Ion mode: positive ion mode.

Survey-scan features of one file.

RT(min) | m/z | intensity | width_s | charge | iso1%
7.65 | 125.085 | 9.5e3 | 6 | - | -
7.65 | 174.127 | 4.3e3 | 3 | - | -
7.65 | 524.409 | 4.1e3 | 3 | 1 | 35
7.65 | 143.959 | 3.7e3 | 4 | - | -
7.66 | 387.182 | 3.1e4 | 3 | 1 | 21
7.66 | 369.208 | 2.1e4 | 2 | 1 | 21
7.66 | 544.375 | 6.7e3 | 6 | 1 | 34
7.66 | 353.231 | 4.6e3 | 2 | - | -
7.66 | 385.180 | 4.6e3 | 3 | - | -
7.66 | 709.495 | 4.1e3 | 10 | - | -
7.67 | 375.226 | 2.7e4 | 3 | 1 | 20
7.67 | 624.319 | 1.1e4 | 13 | - | -
7.67 | 552.400 | 1.2e4 | 4 | 1 | 30
7.67 | 506.359 | 1.2e4 | 4 | 1 | 27
7.68 | 734.588 | 3.6e3 | 5 | - | -
7.68 | 583.323 | 2.7e4 | 12 | 1 | 28
7.68 | 574.385 | 1.8e4 | 3 | - | -
7.68 | 163.148 | 8.5e3 | 3 | - | -
7.68 | 599.504 | 7.7e3 | 12 | 1 | 48
7.68 | 259.242 | 6.9e3 | 3 | - | -
7.68 | 745.594 | 5.5e3 | 5 | - | -
7.68 | 896.534 | 5.0e3 | 3 | - | -
7.68 | 508.304 | 3.7e3 | 7 | - | -
7.68 | 421.268 | 3.7e3 | 7 | - | -
7.69 | 834.596 | 3.2e4 | 3 | - | -
7.69 | 856.576 | 2.8e4 | 3 | 1 | 38
7.69 | 341.305 | 2.5e4 | 14 | 1 | 22
7.69 | 789.621 | 2.3e4 | 35 | - | -
7.69 | 725.830 | 2.3e4 | 3 | - | -
7.69 | 792.564 | 2.3e4 | 3 | - | -
7.69 | 790.561 | 1.9e4 | 4 | 1 | 31
7.69 | 546.486 | 1.7e4 | 3 | 1 | 33
7.69 | 565.313 | 1.5e4 | 12 | 1 | 30
7.69 | 700.486 | 1.5e4 | 3 | 1 | 32
7.69 | 748.525 | 1.4e4 | 38 | 1 | 45
7.69 | 835.662 | 1.3e4 | 3 | - | -
7.69 | 175.148 | 1.3e4 | 3 | - | -
7.69 | 189.164 | 1.2e4 | 3 | - | -
7.69 | 605.549 | 1.1e4 | 32 | 1 | 46
7.69 | 161.131 | 1.1e4 | 3 | - | -
7.69 | 627.534 | 1.1e4 | 31 | - | -
7.69 | 603.533 | 1.0e4 | 36 | 1 | 43
7.69 | 344.239 | 9.8e3 | 2 | - | -
7.69 | 771.499 | 9.1e3 | 3 | - | -
7.69 | 783.074 | 8.4e3 | 3 | - | -
7.69 | 207.173 | 8.2e3 | 3 | - | -
7.69 | 179.142 | 8.2e3 | 3 | - | -
7.69 | 147.116 | 8.2e3 | 3 | - | -
7.69 | 808.872 | 8.0e3 | 3 | - | -
7.69 | 149.132 | 7.6e3 | 3 | - | -
7.69 | 577.518 | 7.4e3 | 13 | 1 | 50
7.69 | 133.101 | 7.4e3 | 3 | - | -
7.69 | 437.192 | 7.4e3 | 6 | - | -
7.69 | 341.162 | 7.3e3 | 4 | - | -
7.69 | 780.836 | 6.4e3 | 2 | - | -
7.69 | 303.216 | 6.2e3 | 4 | 1 | 33
7.69 | 722.509 | 5.9e3 | 12 | - | -
7.69 | 506.494 | 5.7e3 | 13 | - | -
7.69 | 135.117 | 5.6e3 | 3 | - | -
7.69 | 750.535 | 5.6e3 | 4 | - | -
7.69 | 105.069 | 5.3e3 | 3 | - | -
7.69 | 747.487 | 5.0e3 | 3 | - | -
7.69 | 165.125 | 4.8e3 | 3 | - | -
7.69 | 575.503 | 4.7e3 | 12 | - | -
7.69 | 601.520 | 4.6e3 | 8 | 1 | 30
7.69 | 91.054 | 4.6e3 | 3 | - | -
7.69 | 797.624 | 4.6e3 | 3 | - | -
7.69 | 805.065 | 4.4e3 | 2 | - | -
7.69 | 121.100 | 4.3e3 | 3 | - | -
7.69 | 719.559 | 4.2e3 | 6 | - | -
7.69 | 824.554 | 4.1e3 | 4 | - | -
7.69 | 109.101 | 3.9e3 | 2 | - | -
7.69 | 473.140 | 3.8e3 | 3 | - | -
7.69 | 518.320 | 3.8e3 | 2 | - | -
7.69 | 405.155 | 3.8e3 | 3 | - | -
7.69 | 561.488 | 3.6e3 | 2 | - | -
7.69 | 325.211 | 3.0e4 | 3 | 1 | 16
7.69 | 820.522 | 2.9e4 | 4 | 1 | 38
7.69 | 335.165 | 1.9e4 | 4 | 1 | 20
7.69 | 745.478 | 1.8e4 | 3 | - | -
7.69 | 666.480 | 1.8e4 | 3 | 1 | 32
7.69 | 836.610 | 1.8e4 | 3 | 1 | 38
7.69 | 343.286 | 1.7e4 | 20 | - | -
7.69 | 793.555 | 1.7e4 | 3 | - | -
7.69 | 361.234 | 1.6e4 | 38 | 1 | 22
7.69 | 742.548 | 1.6e4 | 2 | - | -
7.69 | 413.266 | 1.5e4 | 18 | 1 | 24
7.69 | 846.529 | 1.5e4 | 4 | 1 | 36
7.69 | 796.594 | 1.3e4 | 2 | - | -
7.69 | 814.568 | 1.2e4 | 3 | 1 | 29
7.69 | 723.499 | 1.2e4 | 3 | - | -
7.69 | 724.518 | 1.2e4 | 6 | - | -
7.69 | 393.197 | 9.8e3 | 3 | 1 | 18
7.69 | 301.075 | 9.7e3 | 8 | 1 | 17
7.69 | 344.243 | 9.3e3 | 3 | - | -
7.69 | 193.159 | 9.1e3 | 3 | - | -
7.69 | 764.547 | 8.0e3 | 3 | 1 | 38
7.69 | 498.451 | 7.4e3 | 2 | - | -
7.69 | 221.224 | 6.5e3 | 3 | - | -
7.69 | 543.479 | 6.1e3 | 2 | - | -
7.69 | 119.084 | 5.9e3 | 3 | - | -
7.69 | 547.483 | 5.9e3 | 3 | - | -
7.69 | 818.595 | 5.6e3 | 4 | - | -
7.69 | 721.471 | 5.5e3 | 2 | - | -
7.69 | 797.518 | 5.2e3 | 9 | - | -
7.69 | 709.370 | 5.0e3 | 2 | - | -
7.69 | 461.190 | 4.9e3 | 3 | - | -
7.69 | 711.535 | 4.8e3 | 2 | - | -
7.69 | 465.234 | 4.8e3 | 2 | - | -
7.69 | 795.516 | 4.8e3 | 5 | - | -
7.69 | 941.606 | 4.5e3 | 3 | 1 | 56
7.69 | 689.398 | 4.4e3 | 3 | 1 | 37
7.69 | 469.231 | 4.0e3 | 3 | - | -
7.69 | 447.249 | 3.9e3 | 6 | - | -
7.69 | 824.536 | 3.8e3 | 6 | - | -
7.69 | 345.247 | 3.8e3 | 4 | - | -
7.69 | 629.546 | 3.8e3 | 30 | - | -
7.69 | 334.161 | 3.6e3 | 4 | - | -
7.70 | 741.532 | 2.5e4 | 3 | - | -
7.70 | 740.524 | 2.5e4 | 3 | - | -
7.70 | 850.552 | 2.4e4 | 3 | 1 | 32
7.70 | 728.521 | 1.5e4 | 3 | - | -
7.70 | 848.541 | 1.3e4 | 3 | - | -
7.70 | 707.372 | 1.2e4 | 3 | - | -
7.70 | 639.388 | 1.1e4 | 3 | 1 | 36
7.70 | 816.583 | 1.1e4 | 3 | - | -
7.70 | 898.550 | 9.5e3 | 3 | 1 | 38
7.70 | 360.221 | 8.3e3 | 3 | - | -
7.70 | 876.563 | 6.9e3 | 3 | 1 | 39
7.70 | 840.579 | 5.8e3 | 3 | - | -
7.70 | 878.580 | 5.2e3 | 3 | 1 | 46
7.70 | 743.561 | 5.0e3 | 2 | - | -
7.70 | 625.518 | 4.3e3 | 35 | 1 | 53
7.70 | 218.151 | 3.7e3 | 15 | - | -
7.70 | 872.538 | 3.2e4 | 4 | 1 | 42
7.70 | 798.539 | 1.1e4 | 32 | - | -
7.70 | 645.298 | 8.0e3 | 14 | 1 | 31
7.72 | 339.290 | 1.9e4 | 4 | 1 | 21
7.72 | 357.299 | 9.8e3 | 3 | 1 | 21
7.72 | 494.316 | 7.9e3 | 25 | - | -
7.73 | 415.234 | 6.3e3 | 3 | - | -
7.74 | 185.115 | 7.3e3 | 76 | - | -
7.74 | 353.265 | 6.7e3 | 3 | - | -
7.74 | 485.360 | 5.6e3 | 3 | 1 | 32
7.74 | 719.419 | 4.9e3 | 2 | - | -
7.75 | 284.910 | 3.6e3 | 17 | - | -
7.76 | 672.521 | 4.1e3 | 3 | 1 | 36
7.76 | 236.070 | 4.0e3 | 4 | - | -
7.76 | 709.490 | 4.1e3 | 3 | - | -
7.78 | 719.550 | 4.1e3 | 3 | - | -
7.78 | 628.506 | 6.0e3 | 3 | - | -
7.78 | 400.304 | 4.6e3 | 51 | - | -
7.78 | 599.501 | 4.0e3 | 9 | - | -
7.79 | 492.344 | 1.2e4 | 3 | - | -
7.79 | 427.303 | 7.0e3 | 43 | - | -
7.79 | 210.127 | 1.1e4 | 3 | 1 | 13
7.79 | 369.339 | 9.0e3 | 3 | 1 | 23
7.80 | 719.560 | 4.3e3 | 2 | - | -
7.80 | 471.332 | 4.2e3 | 45 | - | -
7.80 | 256.263 | 4.1e3 | 3 | - | -
7.80 | 104.106 | 1.5e4 | 5 | - | -
7.80 | 584.473 | 7.7e3 | 3 | 1 | 29
7.80 | 590.361 | 7.5e3 | 3 | 1 | 30
7.81 | 552.642 | 1.0e4 | 2 | - | -
7.81 | 590.356 | 7.5e3 | 4 | 1 | 30
7.81 | 279.092 | 2.3e4 | 75 | - | -
7.81 | 331.262 | 2.2e4 | 2 | 1 | 22
7.81 | 515.310 | 7.3e3 | 3 | - | -
7.81 | 534.390 | 4.8e3 | 8 | - | -
7.81 | 814.637 | 3.9e3 | 5 | - | -
7.81 | 538.486 | 3.9e3 | 4 | 1 | 38
7.82 | 375.228 | 1.3e4 | 3 | 1 | 20
7.82 | 387.182 | 6.0e3 | 3 | - | -
7.82 | 265.253 | 2.0e4 | 3 | 1 | 22
7.82 | 540.448 | 9.4e3 | 3 | 1 | 25
7.82 | 513.501 | 8.2e3 | 3 | - | -
7.82 | 247.241 | 7.1e3 | 3 | - | -
7.82 | 441.252 | 5.1e3 | 4 | 1 | 30
7.83 | 357.299 | 3.0e4 | 3 | 1 | 22
7.83 | 379.283 | 2.3e4 | 3 | 1 | 19
7.83 | 91.505 | 1.5e4 | 25 | - | -
7.83 | 545.401 | 4.1e3 | 3 | - | -
7.84 | 558.352 | 1.9e4 | 4 | - | -
7.84 | 194.153 | 1.7e4 | 101 | - | -
7.84 | 501.373 | 5.4e3 | 3 | - | -
7.84 | 559.363 | 4.7e3 | 3 | - | -
7.84 | 484.472 | 2.0e4 | 3 | 1 | 28
7.84 | 496.419 | 6.8e3 | 3 | 1 | 28
7.84 | 770.574 | 6.7e3 | 8 | - | -
7.85 | 600.401 | 2.4e4 | 3 | 1 | 27
7.85 | 289.254 | 8.9e3 | 2 | - | -
7.85 | 709.496 | 4.2e3 | 6 | - | -
7.85 | 363.182 | 3.3e4 | 3 | 1 | 20
7.85 | 351.225 | 1.1e4 | 3 | 1 | 20
7.85 | 345.210 | 6.1e3 | 3 | - | -
7.85 | 366.189 | 3.7e3 | 3 | - | -
7.86 | 802.535 | 8.7e3 | 6 | - | -
7.86 | 457.350 | 8.1e3 | 3 | 1 | 27
7.86 | 794.595 | 6.2e3 | 6 | - | -
7.86 | 796.623 | 4.1e3 | 4 | - | -
7.86 | 452.395 | 3.8e3 | 3 | - | -
7.87 | 371.101 | 1.2e4 | 3 | - | -
7.87 | 355.068 | 1.1e4 | 2 | 1 | 34
7.87 | 391.340 | 4.4e3 | 3 | 1 | 28
7.87 | 372.100 | 4.2e3 | 2 | - | -
7.87 | 387.304 | 3.9e3 | 3 | - | -
7.87 | 722.508 | 3.9e3 | 19 | - | -
7.88 | 539.350 | 2.5e4 | 3 | 1 | 27
7.88 | 559.131 | 2.1e4 | 3 | 1 | 45
7.88 | 369.296 | 4.8e3 | 3 | - | -
7.88 | 167.988 | 4.4e3 | 34 | - | -
7.88 | 863.508 | 4.0e3 | 32 | - | -
7.89 | 100.956 | 6.9e3 | 26 | - | -
7.89 | 865.512 | 3.7e3 | 6 | - | -
7.89 | 891.538 | 3.7e3 | 14 | - | -
7.90 | 165.989 | 1.1e4 | 95 | - | -
7.91 | 867.539 | 9.9e3 | 34 | - | -
7.91 | 445.335 | 4.4e3 | 71 | - | -
7.91 | 889.526 | 2.0e4 | 30 | 1 | 46
7.91 | 489.361 | 8.1e3 | 57 | 1 | 20
7.91 | 383.278 | 4.9e3 | 31 | - | -
7.91 | 69.994 | 4.3e3 | 23 | - | -
7.91 | 865.519 | 4.0e3 | 11 | - | -
7.91 | 848.539 | 3.8e3 | 7 | - | -
7.92 | 99.513 | 1.3e4 | 25 | - | -
7.92 | 770.500 | 6.9e3 | 3 | - | -
7.92 | 145.954 | 4.2e3 | 24 | - | -
7.92 | 709.491 | 4.2e3 | 19 | - | -
7.92 | 98.961 | 1.8e4 | 26 | - | -
7.92 | 184.986 | 1.7e4 | 24 | - | -
7.92 | 217.104 | 6.9e3 | 27 | - | -
7.92 | 868.543 | 4.2e3 | 33 | - | -
7.93 | 488.358 | 3.4e4 | 69 | - | -
7.93 | 143.959 | 9.4e3 | 24 | - | -
7.93 | 100.510 | 6.0e3 | 23 | - | -
7.93 | 893.555 | 3.8e3 | 19 | - | -
7.93 | 247.167 | 3.8e3 | 2 | - | -
7.93 | 565.364 | 1.7e4 | 3 | 1 | 26
7.93 | 140.996 | 1.5e4 | 27 | - | -
7.93 | 229.139 | 7.8e3 | 8 | - | -
7.93 | 428.335 | 7.0e3 | 20 | - | -
7.93 | 186.981 | 6.6e3 | 24 | - | -
7.93 | 915.539 | 4.5e3 | 30 | - | -
7.94 | 472.361 | 6.1e3 | 15 | 1 | 32
7.94 | 328.319 | 9.8e3 | 3 | - | -
7.94 | 142.989 | 5.9e3 | 26 | - | -
7.94 | 166.105 | 5.4e3 | 16 | - | -
7.94 | 329.270 | 4.2e3 | 13 | 2 | 52
7.95 | 802.519 | 5.5e3 | 5 | - | -
7.96 | 229.142 | 7.7e3 | 2 | - | -
7.96 | 905.480 | 3.9e3 | 24 | - | -
7.96 | 835.662 | 4.9e3 | 8 | - | -
7.97 | 604.434 | 5.6e3 | 7 | - | -
7.97 | 554.298 | 5.5e3 | 5 | 1 | 29
7.98 | 474.302 | 8.5e3 | 2 | - | -
7.98 | 550.281 | 7.2e3 | 3 | 1 | 28
7.98 | 904.474 | 6.0e3 | 23 | - | -
7.98 | 420.323 | 5.4e3 | 4 | - | -
7.98 | 266.658 | 3.8e3 | 3 | - | -
7.98 | 455.288 | 3.7e3 | 4 | - | -
7.98 | 494.877 | 3.4e4 | 3 | 1 | 41
7.98 | 340.355 | 1.0e4 | 5 | - | -
7.98 | 495.997 | 7.0e3 | 2 | - | -
7.98 | 825.481 | 5.0e3 | 28 | 1 | 51
7.98 | 638.246 | 3.9e3 | 5 | - | -
7.98 | 606.308 | 3.7e3 | 5 | - | -
7.99 | 536.406 | 1.8e4 | 3 | - | -
7.99 | 476.349 | 7.3e3 | 3 | - | -
7.99 | 427.309 | 5.6e3 | 1 | - | -
7.99 | 734.565 | 4.0e3 | 4 | - | -
7.99 | 667.562 | 5.6e3 | 3 | 1 | 43
7.99 | 558.387 | 4.9e3 | 3 | - | -
8.00 | 706.587 | 6.9e3 | 38 | - | -
8.00 | 383.279 | 4.5e3 | 2 | - | -
8.00 | 236.070 | 5.4e3 | 13 | - | -
8.01 | 125.985 | 2.6e4 | 1 | - | -
8.01 | 284.296 | 2.1e4 | 2 | - | -
8.01 | 256.264 | 9.7e3 | 2 | - | -
8.01 | 366.374 | 7.0e3 | 1 | - | -
8.01 | 382.316 | 3.8e3 | 4 | - | -
8.01 | 184.073 | 2.5e4 | 52 | - | -
8.01 | 678.503 | 3.9e3 | 9 | 1 | 41
8.02 | 389.198 | 1.4e4 | 3 | 1 | 22
8.02 | 718.542 | 1.0e4 | 27 | - | -
8.02 | 564.338 | 1.0e4 | 3 | - | -
8.02 | 377.244 | 8.7e3 | 3 | 1 | 23
8.02 | 812.606 | 7.7e3 | 11 | - | -
8.02 | 520.609 | 7.6e3 | 3 | - | -
8.02 | 760.864 | 7.3e3 | 12 | - | -
8.02 | 498.489 | 6.6e3 | 4 | 1 | 29
8.02 | 562.418 | 6.1e3 | 5 | 1 | 29
8.02 | 348.360 | 3.5e3 | 4 | - | -
8.02 | 744.560 | 3.1e4 | 27 | - | -
8.02 | 478.363 | 1.1e4 | 4 | 1 | 25
8.02 | 770.576 | 8.4e3 | 13 | - | -
8.02 | 802.533 | 6.5e3 | 3 | - | -
8.02 | 835.605 | 4.6e3 | 2 | - | -
8.02 | 774.611 | 4.4e3 | 5 | - | -
8.02 | 329.271 | 4.1e3 | 6 | - | -
8.03 | 543.358 | 2.0e4 | 3 | - | -
8.03 | 540.339 | 1.1e4 | 5 | 1 | 25
8.03 | 475.315 | 6.2e3 | 3 | - | -
8.03 | 499.321 | 3.7e3 | 4 | - | -
8.03 | 705.583 | 3.1e4 | 38 | - | -
8.03 | 422.301 | 3.7e3 | 6 | - | -
8.03 | 603.538 | 3.6e3 | 3 | - | -
8.04 | 745.561 | 9.4e3 | 20 | - | -
8.04 | 427.302 | 5.7e3 | 4 | - | -
8.04 | 466.533 | 5.4e3 | 4 | 1 | 35
8.05 | 544.369 | 5.8e3 | 7 | - | -
8.06 | 522.386 | 1.4e4 | 7 | 1 | 18
8.06 | 111.020 | 5.8e3 | 30 | - | -
8.06 | 247.167 | 3.6e3 | 3 | - | -
8.06 | 540.534 | 1.6e4 | 4 | 1 | 36
8.06 | 220.023 | 3.7e3 | 4 | - | -
8.07 | 217.107 | 5.7e3 | 3 | - | -
8.08 | 236.070 | 5.8e3 | 3 | - | -
8.08 | 564.438 | 2.1e4 | 4 | 1 | 32
8.08 | 430.330 | 3.9e3 | 3 | - | -
8.09 | 586.420 | 1.4e4 | 3 | 1 | 33
8.09 | 395.220 | 2.8e4 | 3 | 1 | 17
8.09 | 357.137 | 7.9e3 | 75 | - | -
8.09 | 104.107 | 5.9e3 | 6 | - | -
8.09 | 396.220 | 5.4e3 | 3 | - | -
8.10 | 702.561 | 1.4e4 | 18 | - | -
8.11 | 166.101 | 4.2e3 | 2 | - | -
8.12 | 236.073 | 5.7e3 | 8 | - | -
8.13 | 568.374 | 2.3e4 | 4 | 1 | 28
8.14 | 519.307 | 4.3e3 | 3 | - | -
8.14 | 339.182 | 1.3e4 | 4 | 1 | 20
8.14 | 713.443 | 5.4e3 | 17 | - | -
8.14 | 729.585 | 3.6e3 | 15 | - | -
8.15 | 581.366 | 3.1e4 | 12 | 1 | 28
8.15 | 814.569 | 3.1e4 | 3 | 1 | 34
8.15 | 405.261 | 2.6e4 | 81 | - | -
8.15 | 792.568 | 2.5e4 | 4 | 1 | 35
8.15 | 872.538 | 2.4e4 | 3 | 1 | 39
8.15 | 780.837 | 2.3e4 | 2 | - | -
8.15 | 740.527 | 2.3e4 | 3 | - | -
8.15 | 625.391 | 2.1e4 | 15 | 1 | 32
8.15 | 789.558 | 2.1e4 | 2 | - | -
8.15 | 380.209 | 1.9e4 | 4 | 1 | 23
8.15 | 850.551 | 1.8e4 | 3 | 1 | 31
8.15 | 802.535 | 1.7e4 | 3 | - | -
8.15 | 848.537 | 1.5e4 | 4 | 1 | 30
8.15 | 856.576 | 1.5e4 | 3 | 1 | 36
8.15 | 796.519 | 1.4e4 | 9 | - | -
8.15 | 725.830 | 1.3e4 | 2 | - | -
8.15 | 745.479 | 1.3e4 | 3 | - | -
8.15 | 794.590 | 1.3e4 | 13 | 1 | 26
8.15 | 812.601 | 1.1e4 | 8 | - | -
8.15 | 816.583 | 1.1e4 | 3 | 1 | 21
8.15 | 822.530 | 1.0e4 | 16 | 1 | 33
8.15 | 764.547 | 9.8e3 | 3 | 1 | 35
8.15 | 783.074 | 9.7e3 | 2 | - | -
8.15 | 770.500 | 9.5e3 | 14 | - | -
8.15 | 721.473 | 7.1e3 | 3 | - | -
8.15 | 835.663 | 6.9e3 | 6 | - | -
8.15 | 808.868 | 6.2e3 | 3 | - | -
8.15 | 840.588 | 6.2e3 | 3 | - | -
8.15 | 803.522 | 6.0e3 | 3 | - | -
8.15 | 747.488 | 5.6e3 | 4 | - | -
8.15 | 783.854 | 5.4e3 | 3 | - | -
8.15 | 805.065 | 5.3e3 | 2 | - | -
8.15 | 898.550 | 5.1e3 | 4 | 1 | 42
8.15 | 247.241 | 4.9e3 | 2 | - | -
8.15 | 283.261 | 4.9e3 | 3 | - | -
8.15 | 339.289 | 4.8e3 | 8 | 1 | 27
8.15 | 818.597 | 4.6e3 | 23 | - | -
8.15 | 378.209 | 4.5e3 | 4 | - | -
8.15 | 714.511 | 4.3e3 | 3 | - | -
8.15 | 603.440 | 4.1e3 | 1 | - | -
8.15 | 772.500 | 3.7e3 | 3 | 1 | 44
8.15 | 265.253 | 2.8e4 | 3 | 1 | 17
8.15 | 790.564 | 2.0e4 | 3 | - | -
8.15 | 742.539 | 1.1e4 | 3 | - | -
8.15 | 700.487 | 6.1e3 | 3 | - | -
8.15 | 865.519 | 4.9e3 | 15 | - | -
8.15 | 599.497 | 4.7e3 | 3 | - | -
8.15 | 349.183 | 3.9e3 | 46 | - | -
8.15 | 738.529 | 3.7e3 | 3 | 1 | 57
8.16 | 681.574 | 1.1e4 | 3 | 1 | 40
8.16 | 305.157 | 3.8e3 | 58 | - | -
8.17 | 158.153 | 3.8e3 | 64 | - | -
8.17 | 559.410 | 3.8e3 | 3 | - | -
8.18 | 554.460 | 4.9e3 | 3 | 1 | 32
8.18 | 651.566 | 6.6e3 | 3 | 1 | 43
8.19 | 236.070 | 6.1e3 | 8 | - | -
8.19 | 891.533 | 4.1e3 | 16 | - | -
8.20 | 425.215 | 8.2e3 | 38 | - | -
8.20 | 515.389 | 5.6e3 | 2 | - | -
8.20 | 612.437 | 5.3e3 | 4 | - | -
8.20 | 220.023 | 4.6e3 | 6 | - | -
8.20 | 510.436 | 4.1e3 | 3 | - | -
8.20 | 590.452 | 9.3e3 | 4 | 1 | 33
8.21 | 788.613 | 2.8e4 | 14 | 1 | 42
8.21 | 383.204 | 1.2e4 | 18 | - | -
8.21 | 719.626 | 5.3e3 | 4 | 1 | 49
8.21 | 512.502 | 1.3e4 | 4 | 1 | 33
8.21 | 472.363 | 5.5e3 | 8 | - | -
